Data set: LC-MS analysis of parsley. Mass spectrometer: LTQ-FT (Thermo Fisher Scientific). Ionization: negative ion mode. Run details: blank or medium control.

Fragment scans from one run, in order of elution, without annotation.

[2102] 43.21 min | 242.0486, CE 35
  mz 238.0890 intensity 3
  mz 236.1063 intensity 2
  mz 226.7415 intensity 10
  mz 225.1031 intensity 9
  mz 224.0997 intensity 75
  mz 222.0140 intensity 38
  mz 219.8114 intensity 12
  mz 214.0025 intensity 3
  mz 212.1207 intensity 3
  mz 210.1098 intensity 6
  mz 198.8429 intensity 4
  mz 197.8784 intensity 30
  mz 197.0927 intensity 7
  mz 196.1472 intensity 11
  mz 195.2194 intensity 7
  mz 194.0584 intensity 100
  mz 192.0733 intensity 8
  mz 168.2007 intensity 65
  mz 143.0065 intensity 2
  mz 125.0510 intensity 3
  mz 99.8907 intensity 20
  mz 99.0075 intensity 4

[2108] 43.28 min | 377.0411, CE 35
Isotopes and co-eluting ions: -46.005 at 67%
  mz 362.0490 intensity 6
  mz 360.9779 intensity 4
  mz 359.6718 intensity 6
  mz 359.0071 intensity 4
  mz 357.2787 intensity 2
  mz 349.1820 intensity 2
  mz 331.0490 intensity 100
  mz 312.9285 intensity 4
  mz 308.9727 intensity 4
  mz 297.2291 intensity 3
  mz 284.9184 intensity 3

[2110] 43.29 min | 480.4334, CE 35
  mz 471.2371 intensity 49
  mz 463.1861 intensity 89
  mz 462.0199 intensity 100
  mz 443.8514 intensity 7
  mz 437.9673 intensity 17
  mz 436.5073 intensity 59
  mz 435.1331 intensity 27
  mz 434.0261 intensity 81
  mz 418.0259 intensity 23
  mz 416.8723 intensity 15
  mz 413.9210 intensity 21
  mz 407.8696 intensity 9
  mz 392.6535 intensity 9
  mz 389.7938 intensity 27
  mz 384.3525 intensity 31
  mz 380.1459 intensity 24
  mz 368.9993 intensity 15
  mz 308.2211 intensity 27
  mz 281.0302 intensity 9
  mz 276.2880 intensity 14
  mz 271.1182 intensity 26

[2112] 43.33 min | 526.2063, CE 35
  mz 507.9854 intensity 100
  mz 490.2484 intensity 3
  mz 483.4755 intensity 5
  mz 481.8774 intensity 12
  mz 481.0193 intensity 10
  mz 480.1752 intensity 8
  mz 461.1474 intensity 6
  mz 438.1948 intensity 12
  mz 434.5104 intensity 33
  mz 426.1701 intensity 4
  mz 338.6526 intensity 10
  mz 269.9130 intensity 17

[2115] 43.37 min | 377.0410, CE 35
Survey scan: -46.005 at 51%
  mz 359.0888 intensity 27
  mz 357.3913 intensity 9
  mz 344.0200 intensity 3
  mz 341.0357 intensity 4
  mz 332.8019 intensity 4
  mz 331.1136 intensity 100
  mz 294.0629 intensity 5
  mz 284.9591 intensity 5
  mz 269.3051 intensity 3
  mz 247.2195 intensity 3
  mz 241.0854 intensity 3
  mz 229.2522 intensity 4
  mz 168.1718 intensity 16
  mz 131.1220 intensity 3

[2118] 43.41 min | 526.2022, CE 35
  mz 509.3068 intensity 29
  mz 508.1286 intensity 100
  mz 490.9330 intensity 21
  mz 484.2250 intensity 12
  mz 483.1292 intensity 69
  mz 481.9777 intensity 39
  mz 480.3305 intensity 35
  mz 469.1725 intensity 8
  mz 425.1414 intensity 32
  mz 419.1209 intensity 20
  mz 381.9656 intensity 8
  mz 339.2620 intensity 18
  mz 337.9648 intensity 18
  mz 180.1207 intensity 10

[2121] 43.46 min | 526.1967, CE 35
  mz 516.5051 intensity 26
  mz 509.2918 intensity 76
  mz 507.7585 intensity 95
  mz 503.0250 intensity 11
  mz 497.8746 intensity 9
  mz 480.8469 intensity 17
  mz 479.9460 intensity 100
  mz 462.6643 intensity 10
  mz 461.3380 intensity 32
  mz 442.3646 intensity 14
  mz 416.7335 intensity 39
  mz 406.2581 intensity 24

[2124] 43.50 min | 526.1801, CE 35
  mz 510.8544 intensity 13
  mz 506.4999 intensity 22
  mz 503.1240 intensity 74
  mz 487.0551 intensity 20
  mz 483.3187 intensity 53
  mz 482.3632 intensity 52
  mz 480.1440 intensity 100
  mz 440.7939 intensity 37
  mz 435.9370 intensity 41
  mz 430.1400 intensity 27
  mz 403.3130 intensity 14
  mz 399.1093 intensity 17
  mz 339.0438 intensity 19

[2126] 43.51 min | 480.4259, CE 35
  mz 463.0991 intensity 26
  mz 461.9067 intensity 91
  mz 460.8981 intensity 23
  mz 454.5363 intensity 27
  mz 444.0467 intensity 26
  mz 436.8953 intensity 26
  mz 434.0678 intensity 100
  mz 423.0032 intensity 11
  mz 418.1947 intensity 15
  mz 417.3942 intensity 21
  mz 413.1494 intensity 36
  mz 412.0258 intensity 35
  mz 389.7600 intensity 9
  mz 358.2136 intensity 14
  mz 341.1728 intensity 17
  mz 333.2656 intensity 20
  mz 305.9879 intensity 22
  mz 262.0471 intensity 19
  mz 223.2644 intensity 28

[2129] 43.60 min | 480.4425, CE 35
  mz 470.9234 intensity 14
  mz 462.9920 intensity 10
  mz 461.8137 intensity 77
  mz 460.1316 intensity 57
  mz 459.3650 intensity 23
  mz 445.2302 intensity 14
  mz 444.2013 intensity 17
  mz 440.3719 intensity 14
  mz 438.1414 intensity 24
  mz 436.0170 intensity 100
  mz 434.8365 intensity 31
  mz 433.7819 intensity 66
  mz 419.0640 intensity 29
  mz 418.0744 intensity 9
  mz 412.7563 intensity 8
  mz 408.8594 intensity 10
  mz 407.7430 intensity 15
  mz 406.6944 intensity 13
  mz 391.0541 intensity 16
  mz 382.0912 intensity 28
  mz 219.2391 intensity 13
  mz 202.8539 intensity 11

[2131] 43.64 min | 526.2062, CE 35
  mz 507.7473 intensity 100
  mz 502.7557 intensity 81
  mz 496.7882 intensity 15
  mz 490.3488 intensity 28
  mz 481.9000 intensity 99
  mz 480.8299 intensity 30
  mz 480.0172 intensity 74
  mz 478.1382 intensity 14
  mz 458.7617 intensity 31
  mz 451.8499 intensity 25
  mz 381.8826 intensity 11
  mz 307.9094 intensity 9

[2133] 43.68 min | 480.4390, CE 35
  mz 471.4221 intensity 29
  mz 465.1620 intensity 32
  mz 461.6821 intensity 76
  mz 460.3014 intensity 62
  mz 447.3666 intensity 44
  mz 444.4120 intensity 33
  mz 436.2207 intensity 18
  mz 435.2393 intensity 100
  mz 434.2664 intensity 43
  mz 418.0437 intensity 12
  mz 412.8507 intensity 22
  mz 384.0062 intensity 87
  mz 373.9979 intensity 41
  mz 336.1531 intensity 51
  mz 320.8792 intensity 20
  mz 228.9023 intensity 14
  mz 169.0028 intensity 30
